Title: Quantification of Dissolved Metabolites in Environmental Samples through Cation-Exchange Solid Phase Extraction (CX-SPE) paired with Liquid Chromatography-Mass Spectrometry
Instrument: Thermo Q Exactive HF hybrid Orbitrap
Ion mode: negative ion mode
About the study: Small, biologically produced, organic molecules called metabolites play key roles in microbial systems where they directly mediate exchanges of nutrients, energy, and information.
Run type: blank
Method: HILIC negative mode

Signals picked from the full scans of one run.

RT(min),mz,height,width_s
11.10,188.057,5.3e4,41
11.10,241.084,4.0e4,14
11.11,114.935,1.4e5,9
11.11,117.020,4.2e4,7
11.11,256.915,3.9e4,34
11.13,214.081,1.8e5,9
11.13,310.902,1.4e5,129
11.13,94.962,5.0e4,31
11.13,199.073,4.1e4,19
11.14,95.060,3.9e4,46
11.16,243.100,4.9e4,70
11.16,162.030,4.8e4,24
11.16,124.001,4.4e4,21
11.16,199.062,3.9e4,18
11.19,61.001,3.1e5,8
11.19,118.941,4.0e4,43
11.21,61.017,7.1e4,17
11.21,94.963,5.1e4,10
11.23,61.996,2.8e5,9
11.23,174.961,8.9e4,197
11.24,195.008,4.4e4,8
11.26,61.027,7.5e4,10
11.26,76.003,6.5e4,40
11.26,211.074,4.4e4,17
11.26,61.036,4.4e4,13
11.27,108.019,1.6e5,29
11.27,225.089,1.0e5,6
11.27,216.089,1.0e5,8
11.27,114.935,1.0e5,4
11.27,155.035,5.4e4,7
11.27,137.046,4.9e4,17
11.27,217.072,4.6e4,43
11.27,132.019,4.0e4,45
11.29,215.997,1.9e5,15
11.29,233.924,1.5e5,134
11.29,234.922,9.6e4,129
11.34,199.007,4.2e4,35
11.36,114.935,1.3e5,5
11.36,160.062,6.7e4,20
11.36,230.105,4.7e4,12
11.37,373.023,1.5e5,19
11.37,172.062,1.1e5,7
11.37,257.013,8.4e4,7
11.37,350.044,6.5e4,22
11.37,164.035,4.7e4,100
11.39,135.019,4.0e4,38
11.42,114.935,1.2e5,10
11.42,237.089,4.5e4,72
11.47,416.987,4.1e4,16
11.48,61.027,6.1e4,12
11.50,61.998,7.8e4,34
11.50,139.031,5.8e4,37
11.50,203.056,4.1e4,113
11.50,115.029,4.0e4,45
11.52,267.072,7.9e4,13
11.52,107.037,4.2e4,9
11.53,395.005,5.9e4,18
11.53,93.017,4.2e4,48
11.53,191.507,4.1e4,18
11.57,146.045,4.4e4,14
11.58,104.034,4.9e4,43
11.58,196.054,4.4e4,39
11.60,114.935,1.0e5,18
11.63,66.009,2.3e5,5
11.63,162.078,6.7e4,12
11.63,193.073,5.4e4,23
11.65,226.073,4.0e4,15
11.66,212.131,6.9e4,52
11.66,94.996,6.3e4,70
11.68,313.931,7.2e4,74
11.68,227.136,5.3e4,32
11.68,256.915,4.9e4,14
11.68,151.051,4.3e4,29
11.69,214.081,2.0e5,24
11.69,157.011,5.6e4,149
11.69,232.084,4.4e4,5
11.69,158.035,4.4e4,46
11.69,115.029,4.2e4,22
11.73,124.001,4.6e4,27
11.76,76.003,7.0e4,14
11.76,107.037,4.6e4,9
11.76,78.958,4.6e4,22
11.78,96.984,2.4e5,162
11.78,61.027,7.3e4,30
11.79,194.940,2.0e5,131
11.79,311.902,4.2e4,29
11.79,155.045,3.9e4,6
11.89,61.017,8.4e4,30
11.91,114.935,1.1e5,5
11.91,91.021,9.4e4,17
11.96,341.109,9.5e4,51
11.96,242.997,4.4e4,9
11.97,234.932,9.6e4,105
11.97,216.921,5.0e4,57
11.99,99.055,7.0e4,25
11.99,160.949,4.0e4,27
12.01,61.036,7.1e4,6
12.02,141.000,1.2e5,56
12.02,94.962,5.1e4,73
12.04,78.966,2.2e5,206
